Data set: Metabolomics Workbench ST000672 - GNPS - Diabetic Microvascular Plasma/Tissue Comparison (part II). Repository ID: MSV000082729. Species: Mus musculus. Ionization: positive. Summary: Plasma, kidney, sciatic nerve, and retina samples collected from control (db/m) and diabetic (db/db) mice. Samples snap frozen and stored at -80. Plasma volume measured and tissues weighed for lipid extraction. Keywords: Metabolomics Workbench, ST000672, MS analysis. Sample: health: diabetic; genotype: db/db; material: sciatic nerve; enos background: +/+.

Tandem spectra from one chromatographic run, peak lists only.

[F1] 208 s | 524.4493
86.0976:4, 89.0624:5, 104.1104:15, 116.1072:5, 132.1405:7, 133.0852:7, 184.0718:50, 198.0779:4, 198.0860:5, 339.2893:32,
341.2974:4, 391.2809:5, 404.3014:3, 451.2206:9, 506.2936:6, 506.3552:22, 507.4217:61, 524.4520:100

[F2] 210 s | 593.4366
57.0723:1, 89.0620:3, 133.0849:6, 175.0915:2, 177.1162:3, 184.0693:1, 184.0834:1, 221.1374:1, 413.2704:1, 459.3761:1,
489.2505:7, 533.2275:4, 575.2839:4, 584.9338:17, 585.4470:4, 593.4397:100

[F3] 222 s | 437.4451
88.1135:23, 113.1306:5, 149.0236:65, 150.0267:31, 167.0340:13, 168.0372:5, 256.9692:5, 261.1476:4, 279.1620:7, 280.1653:9,
339.2917:6, 350.2218:4, 350.3427:6, 377.1964:4, 391.2850:12, 392.2874:100, 396.2937:8, 437.4458:88

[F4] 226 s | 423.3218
84.0819:1, 88.1134:33, 149.0243:3, 214.9910:9, 258.9774:4, 258.9912:2, 284.2897:1, 302.9633:2, 324.3286:6, 340.2021:3,
350.3409:3, 363.0327:2, 363.1578:2, 423.3208:100

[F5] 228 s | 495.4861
102.1303:3, 301.1396:6, 322.3487:11, 323.3510:79, 340.3572:4, 341.3603:35, 413.2662:100, 421.3254:9, 477.3547:40, 495.4873:15

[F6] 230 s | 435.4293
55.0579:6, 83.0872:5, 84.0826:7, 88.1152:27, 100.1129:70, 102.1303:3, 224.1052:6, 352.1668:12, 352.2003:19, 375.1606:5,
375.2731:30, 418.2384:8, 435.4263:100

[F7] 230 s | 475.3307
123.1153:4, 243.1583:8, 251.0465:6, 256.9579:6, 258.1853:100, 363.1783:13, 402.3380:13, 414.9616:7, 475.3341:29

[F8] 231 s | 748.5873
184.0751:10, 341.0981:5, 358.3060:16, 413.2645:100, 633.5889:6, 650.5326:4, 730.5203:5, 731.4565:4, 748.5961:52

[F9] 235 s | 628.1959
207.0353:9, 223.0640:29, 238.1584:12, 267.0044:22, 281.0506:26, 297.0800:6, 297.0909:14, 341.0175:26, 353.9524:7, 355.0728:100,
371.1028:80, 429.0789:14, 429.0998:15, 445.1055:6, 445.1218:12, 593.1594:11, 611.1729:7, 628.1984:67

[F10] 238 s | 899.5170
891.3766:100, 892.3752:25

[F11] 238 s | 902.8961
649.2116:3, 689.2411:4, 767.2882:9, 768.2922:7, 807.3190:6, 808.3219:5, 885.3647:82, 886.3675:100, 887.3687:4

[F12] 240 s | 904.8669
768.2892:3, 769.2932:7, 809.3255:6, 885.3656:25, 886.3693:9, 887.3721:100, 888.3728:30, 904.8608:8
